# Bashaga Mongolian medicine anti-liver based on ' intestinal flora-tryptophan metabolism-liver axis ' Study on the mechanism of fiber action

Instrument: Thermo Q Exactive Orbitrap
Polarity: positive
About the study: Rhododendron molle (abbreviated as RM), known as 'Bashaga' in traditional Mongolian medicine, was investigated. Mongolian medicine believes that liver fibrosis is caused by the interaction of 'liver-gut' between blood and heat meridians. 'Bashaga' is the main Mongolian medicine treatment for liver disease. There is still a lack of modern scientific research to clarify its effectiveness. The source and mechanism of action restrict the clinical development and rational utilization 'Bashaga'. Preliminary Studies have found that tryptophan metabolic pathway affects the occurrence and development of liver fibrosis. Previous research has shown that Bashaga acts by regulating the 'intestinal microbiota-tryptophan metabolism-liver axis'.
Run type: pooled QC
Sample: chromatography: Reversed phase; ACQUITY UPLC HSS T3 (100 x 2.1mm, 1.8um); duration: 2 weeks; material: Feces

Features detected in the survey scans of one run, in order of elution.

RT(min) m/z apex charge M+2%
11.60 620.4883 3.3e5 - -
11.60 243.2113 3.1e5 - -
11.60 569.4569 2.4e5 - -
11.60 764.5717 2.2e5 - -
11.60 562.5196 2.2e5 - -
11.60 330.3004 2.2e5 - -
11.60 461.2881 2.1e5 - -
11.60 165.1138 1.7e5 - -
11.64 528.3383 1.2e6 - -
11.64 417.3001 9.8e5 - -
11.64 281.2477 7.9e5 - -
11.64 441.3734 7.4e5 1 -
11.64 334.3106 6.6e5 - -
11.64 261.2216 6.5e5 - -
11.64 385.3834 5.9e5 - -
11.64 439.3206 4.9e5 - -
11.64 297.2426 4.8e5 - -
11.64 412.2543 4.2e5 - -
11.64 412.2333 3.8e5 - -
11.64 573.4879 3.6e5 - -
11.64 263.2372 3.4e5 - -
11.64 387.1993 2.6e5 - -
11.64 257.1149 2.2e5 - -
11.64 640.5502 2.1e5 - -
11.64 200.2581 1.9e5 - -
11.67 411.3626 2.2e6 - -
11.67 482.3372 1.7e6 - -
11.67 593.4780 8.7e5 1 -
11.67 577.4831 7.2e5 1 -
11.67 441.3356 3.2e5 - -
11.67 528.4997 3.2e5 - -
11.67 591.4983 3.0e5 - -
11.67 386.3865 2.8e5 - -
11.67 576.4976 2.0e5 - -
11.71 130.1543 8.8e5 - -
11.71 350.3418 7.4e5 - -
11.71 763.5701 3.3e5 - -
11.71 777.5763 3.2e5 - -
11.71 855.3721 2.9e5 - -
11.71 200.2187 2.9e5 - -
11.71 536.5037 2.5e5 - -
11.71 655.4824 2.3e5 - -
11.71 313.2738 2.2e5 - -
11.71 130.1685 2.1e5 - -
11.71 821.6017 2.1e5 - -
11.71 422.2748 1.6e5 - -
11.71 638.5002 1.6e5 - -
11.71 534.2974 1.5e5 - -
11.74 443.3521 1.4e6 1 -
11.74 586.3800 8.6e5 - -
11.74 310.3106 8.4e5 - -
11.74 407.3673 6.4e5 - -
11.74 324.2018 4.4e5 - -
11.74 381.3519 3.5e5 - -
11.74 573.3173 3.4e5 - -
11.74 360.2278 3.1e5 - -
11.74 187.1268 1.9e5 - -
11.81 401.3418 2.1e6 - -
11.81 454.3418 2.0e6 - -
11.81 627.4599 1.8e6 - -
11.81 469.3291 1.5e6 1 -
11.81 413.3419 1.2e6 - -
11.81 641.4756 8.5e5 1 -
11.81 414.3478 8.4e5 - -
11.81 619.4916 7.7e5 - -
11.81 587.4669 7.4e5 1 -
11.81 429.3366 6.1e5 - -
11.81 610.1842 5.0e5 - -
11.81 443.2961 4.8e5 - -
11.81 631.3589 4.7e5 - -
11.81 636.5199 4.4e5 1 -
11.81 203.1798 4.1e5 - -
11.81 151.0755 3.8e5 - -
11.81 622.5049 3.6e5 - -
11.81 701.4808 3.6e5 - -
11.81 595.4337 3.0e5 - -
11.81 646.5060 3.0e5 - -
11.81 639.5388 2.9e5 - -
11.81 426.2334 2.4e5 - -
11.81 201.2507 2.1e5 - -
11.81 637.4421 2.1e5 - -
11.85 600.4162 7.7e5 1 -
11.85 545.3235 5.2e5 - -
11.85 116.1438 2.9e5 - -
11.85 721.5766 1.8e5 - -
11.85 125.0831 1.7e5 - -
11.85 443.8072 1.6e5 - -
11.85 809.5597 1.5e5 - -
11.89 399.3259 1.0e6 - -
11.89 649.5011 7.4e5 - -
11.89 256.2638 4.2e5 - -
11.89 855.1207 3.3e5 - -
11.89 612.3228 2.9e5 - -
11.89 200.3131 2.1e5 - -
11.89 716.3699 1.9e5 - -
11.92 411.3261 1.4e6 - -
11.92 399.3988 1.2e6 1 -
11.92 393.3517 1.1e6 - -
11.92 130.1545 9.3e5 - -
11.92 383.3311 5.6e5 - -
